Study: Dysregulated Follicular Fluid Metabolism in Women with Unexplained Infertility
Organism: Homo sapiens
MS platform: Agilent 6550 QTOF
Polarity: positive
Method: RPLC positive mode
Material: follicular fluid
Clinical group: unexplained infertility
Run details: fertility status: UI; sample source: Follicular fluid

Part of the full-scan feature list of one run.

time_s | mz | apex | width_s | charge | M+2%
330 | 331.1356 | 7.3e3 | 21 | - | -
330 | 155.1029 | 6.0e3 | 77 | - | -
330 | 289.1030 | 5.6e3 | 30 | - | -
330 | 278.2073 | 5.5e3 | 27 | - | -
330 | 505.3045 | 3.5e3 | 21 | - | -
330 | 373.1194 | 2.5e3 | 34 | - | -
333 | 300.2126 | 2.3e4 | 15 | 1 | -
333 | 165.0879 | 2.0e4 | 24 | - | -
333 | 331.1674 | 1.4e4 | 18 | - | -
333 | 165.0435 | 7.1e3 | 12 | - | -
333 | 356.2569 | 6.4e3 | 30 | - | -
333 | 320.2004 | 5.7e3 | 20 | - | -
333 | 274.1956 | 4.0e3 | 15 | - | -
333 | 168.1356 | 4.0e3 | 15 | - | -
333 | 305.0896 | 3.7e3 | 51 | - | -
333 | 315.1726 | 3.5e3 | 30 | - | -
333 | 158.1509 | 3.1e3 | 45 | - | -
333 | 402.2144 | 3.0e3 | 27 | - | -
333 | 374.2091 | 2.6e3 | 24 | - | -
335 | 347.1633 | 2.3e4 | 18 | 1 | -
335 | 335.1024 | 1.8e4 | 41 | - | -
335 | 322.1601 | 1.3e4 | 32 | - | -
335 | 342.2085 | 1.3e4 | 21 | - | -
335 | 299.2144 | 1.1e4 | 15 | - | -
335 | 165.0077 | 1.1e4 | 15 | - | -
335 | 152.0235 | 9.9e3 | 15 | - | -
335 | 181.0574 | 9.8e3 | 15 | - | -
335 | 163.0296 | 8.7e3 | 15 | - | -
335 | 624.2636 | 8.6e3 | 15 | - | -
335 | 499.3306 | 8.1e3 | 15 | - | -
335 | 722.2782 | 7.4e3 | 21 | - | -
335 | 189.0437 | 7.0e3 | 15 | - | -
335 | 474.2265 | 5.5e3 | 12 | - | -
335 | 374.1770 | 5.3e3 | 20 | - | -
335 | 322.1275 | 4.7e3 | 36 | - | -
335 | 357.1474 | 4.4e3 | 27 | - | -
335 | 507.2449 | 3.6e3 | 18 | - | -
335 | 350.1552 | 3.0e3 | 30 | - | -
339 | 446.2521 | 1.3e4 | 15 | - | -
339 | 321.1281 | 1.2e4 | 33 | - | -
339 | 184.0386 | 9.9e3 | 24 | - | -
339 | 250.1701 | 9.0e3 | 18 | - | -
339 | 320.0792 | 8.1e3 | 35 | - | -
339 | 426.1595 | 7.2e3 | 68 | - | -
339 | 120.0549 | 6.6e3 | 18 | - | -
339 | 300.1763 | 6.5e3 | 23 | - | -
339 | 307.1135 | 5.8e3 | 33 | - | -
339 | 163.1088 | 3.4e3 | 36 | - | -
339 | 431.2003 | 3.2e3 | 21 | - | -
339 | 125.9839 | 3.2e3 | 293 | - | -
339 | 302.1349 | 2.4e3 | 23 | - | -
339 | 390.1481 | 2.4e3 | 12 | - | -
342 | 363.1933 | 2.5e4 | 19 | 1 | -
342 | 308.1808 | 2.4e4 | 21 | 1 | -
342 | 322.2438 | 2.3e4 | 12 | - | -
342 | 293.1864 | 2.2e4 | 16 | 2 | -
342 | 245.1132 | 1.7e4 | 68 | 1 | -
342 | 304.0845 | 1.7e4 | 69 | - | -
342 | 325.2165 | 1.4e4 | 12 | - | -
342 | 341.2117 | 1.1e4 | 15 | - | -
342 | 359.1420 | 8.5e3 | 98 | - | -
342 | 281.0984 | 8.3e3 | 33 | - | -
342 | 228.1915 | 6.0e3 | 39 | - | -
342 | 621.3427 | 5.4e3 | 12 | - | -
342 | 339.1965 | 4.3e3 | 24 | - | -
342 | 462.2659 | 3.8e3 | 17 | - | -
345 | 304.1125 | 2.0e4 | 30 | - | -
345 | 361.1773 | 1.7e4 | 15 | 1 | -
345 | 358.1214 | 1.3e4 | 33 | - | -
345 | 356.2261 | 1.2e4 | 21 | - | -
345 | 287.1242 | 1.1e4 | 69 | - | -
345 | 290.2278 | 9.9e3 | 19 | - | -
345 | 501.3459 | 7.2e3 | 24 | - | -
345 | 273.1083 | 7.0e3 | 54 | - | -
345 | 345.1826 | 6.5e3 | 48 | - | -
345 | 354.2791 | 5.9e3 | 12 | - | -
345 | 171.1456 | 4.7e3 | 15 | - | -
345 | 382.2071 | 4.5e3 | 19 | - | -
345 | 326.2476 | 4.5e3 | 12 | - | -
345 | 352.1710 | 4.1e3 | 35 | - | -
345 | 435.2346 | 3.4e3 | 24 | - | -
345 | 249.1093 | 3.4e3 | 36 | - | -
345 | 376.2238 | 3.3e3 | 45 | - | -
345 | 125.0574 | 3.2e3 | 21 | - | -
345 | 193.1541 | 3.0e3 | 24 | - | -
345 | 129.0196 | 2.5e3 | 21 | - | -
348 | 267.1185 | 1.8e4 | 36 | 1 | -
348 | 353.1648 | 1.5e4 | 30 | - | -
348 | 426.1115 | 7.6e3 | 12 | - | -
348 | 193.1332 | 6.0e3 | 15 | - | -
348 | 303.1194 | 6.0e3 | 42 | - | -
348 | 464.1857 | 5.9e3 | 20 | - | -
348 | 290.0985 | 5.3e3 | 41 | - | -
348 | 308.2379 | 4.7e3 | 15 | - | -
348 | 416.0769 | 3.6e3 | 15 | - | -
348 | 153.1246 | 3.3e3 | 39 | - | -
348 | 413.1720 | 3.0e3 | 20 | - | -
348 | 139.9856 | 2.6e3 | 27 | - | -
351 | 122.0945 | 2.2e4 | 17 | - | -
351 | 361.2164 | 1.3e4 | 12 | - | -
351 | 355.2273 | 1.2e4 | 12 | - | -
351 | 139.1095 | 1.2e4 | 51 | - | -
351 | 244.2231 | 1.2e4 | 21 | - | -
351 | 184.1663 | 1.2e4 | 15 | - | -
351 | 237.1088 | 1.0e4 | 30 | - | -
351 | 381.1963 | 9.4e3 | 33 | - | -
351 | 253.1387 | 6.5e3 | 42 | - | -
351 | 354.1790 | 3.7e3 | 27 | - | -
351 | 458.2300 | 3.2e3 | 17 | - | -
351 | 102.0449 | 3.0e3 | 36 | - | -
354 | 359.1982 | 1.7e4 | 21 | - | -
354 | 295.1848 | 1.3e4 | 24 | - | -
354 | 386.2343 | 1.1e4 | 18 | - | -
354 | 350.1910 | 1.1e4 | 29 | - | -
354 | 483.2994 | 9.3e3 | 24 | 1 | -
354 | 327.1166 | 8.7e3 | 51 | - | -
354 | 186.1818 | 7.2e3 | 33 | - | -
354 | 320.2151 | 6.3e3 | 15 | - | -
354 | 335.1420 | 5.3e3 | 66 | - | -
354 | 376.1914 | 5.1e3 | 45 | - | -
354 | 339.2312 | 5.0e3 | 12 | - | -
354 | 207.0985 | 4.2e3 | 42 | - | -
354 | 239.1582 | 4.1e3 | 21 | - | -
354 | 285.1380 | 3.6e3 | 39 | - | -
357 | 153.0865 | 1.6e4 | 25 | - | -
357 | 390.2062 | 1.5e4 | 28 | - | -
357 | 490.2788 | 1.0e4 | 12 | - | -
357 | 395.1622 | 8.9e3 | 30 | - | -
357 | 339.1191 | 8.8e3 | 21 | - | -
357 | 330.2222 | 7.8e3 | 12 | - | -
357 | 629.3922 | 7.6e3 | 21 | - | -
357 | 338.2263 | 6.2e3 | 21 | - | -
357 | 158.1874 | 6.0e3 | 21 | - | -
357 | 317.1330 | 5.1e3 | 48 | - | -
357 | 199.0760 | 4.1e3 | 29 | - | -
357 | 330.1862 | 3.9e3 | 49 | - | -
357 | 211.0730 | 3.0e3 | 17 | - | -
357 | 228.1264 | 3.0e3 | 12 | - | -
359 | 402.2645 | 2.4e4 | 18 | 1 | -
359 | 386.2690 | 2.4e4 | 15 | - | -
359 | 315.1984 | 1.3e4 | 25 | - | -
359 | 341.1534 | 9.1e3 | 51 | - | -
359 | 373.1772 | 6.4e3 | 39 | - | -
359 | 202.2129 | 4.8e3 | 21 | - | -
359 | 357.1263 | 4.5e3 | 30 | - | -
359 | 380.2004 | 4.3e3 | 50 | - | -
359 | 446.0582 | 3.7e3 | 15 | - | -
359 | 381.1482 | 3.6e3 | 36 | - | -
359 | 358.1648 | 2.7e3 | 12 | - | -
363 | 118.0645 | 1.6e4 | 104 | - | -
363 | 149.0572 | 1.6e4 | 27 | - | -
363 | 302.2273 | 1.5e4 | 21 | - | -
363 | 125.0937 | 1.3e4 | 37 | - | -
363 | 275.1961 | 1.2e4 | 27 | - | -
363 | 400.2489 | 1.1e4 | 13 | - | -
363 | 306.1664 | 7.7e3 | 24 | - | -
363 | 311.1207 | 6.9e3 | 27 | - | -
363 | 403.1884 | 6.5e3 | 24 | - | -
363 | 373.1813 | 5.4e3 | 30 | - | -
363 | 380.2368 | 4.4e3 | 24 | - | -
363 | 179.1393 | 3.9e3 | 95 | - | -
363 | 251.1599 | 3.4e3 | 24 | - | -
363 | 560.1214 | 3.1e3 | 15 | - | -
366 | 247.1311 | 2.0e4 | 21 | 1 | -
366 | 173.0701 | 1.8e4 | 18 | - | -
366 | 313.1368 | 1.8e4 | 38 | 1 | -
366 | 358.2491 | 1.6e4 | 18 | 1 | -
366 | 253.1746 | 9.8e3 | 12 | - | -
366 | 565.3530 | 9.6e3 | 13 | - | -
366 | 139.0719 | 6.3e3 | 60 | - | -
366 | 398.2106 | 4.9e3 | 36 | - | -
366 | 371.1650 | 4.8e3 | 39 | - | -
366 | 241.0822 | 3.6e3 | 21 | - | -
366 | 159.0414 | 3.3e3 | 12 | - | -
366 | 426.2413 | 2.7e3 | 12 | - | -
368 | 438.2399 | 1.9e4 | 33 | 1 | -
368 | 365.1675 | 1.1e4 | 33 | - | -
368 | 183.0772 | 1.1e4 | 67 | - | -
368 | 400.2830 | 1.0e4 | 12 | - | -
368 | 297.1438 | 8.9e3 | 18 | - | -
368 | 555.3561 | 7.6e3 | 16 | - | -
368 | 419.2270 | 7.1e3 | 13 | - | -
368 | 361.1598 | 6.9e3 | 41 | - | -
368 | 326.1925 | 6.3e3 | 22 | - | -
368 | 292.1567 | 4.3e3 | 30 | - | -
368 | 237.1803 | 3.8e3 | 27 | - | -
372 | 261.1095 | 1.7e4 | 31 | 1 | -
372 | 119.0473 | 1.4e4 | 128 | - | -
372 | 491.2503 | 1.3e4 | 22 | 1 | -
372 | 337.1569 | 1.1e4 | 30 | - | -
372 | 412.3207 | 1.1e4 | 16 | - | -
372 | 397.1790 | 1.0e4 | 25 | - | -
372 | 278.1813 | 9.4e3 | 25 | - | -
372 | 392.2222 | 8.5e3 | 25 | - | -
372 | 414.2663 | 8.1e3 | 13 | - | -
372 | 140.1049 | 8.0e3 | 15 | - | -
372 | 334.0964 | 7.2e3 | 98 | - | -
372 | 136.1106 | 6.9e3 | 22 | - | -
372 | 376.1828 | 4.7e3 | 24 | - | -
372 | 364.2050 | 4.6e3 | 52 | - | -
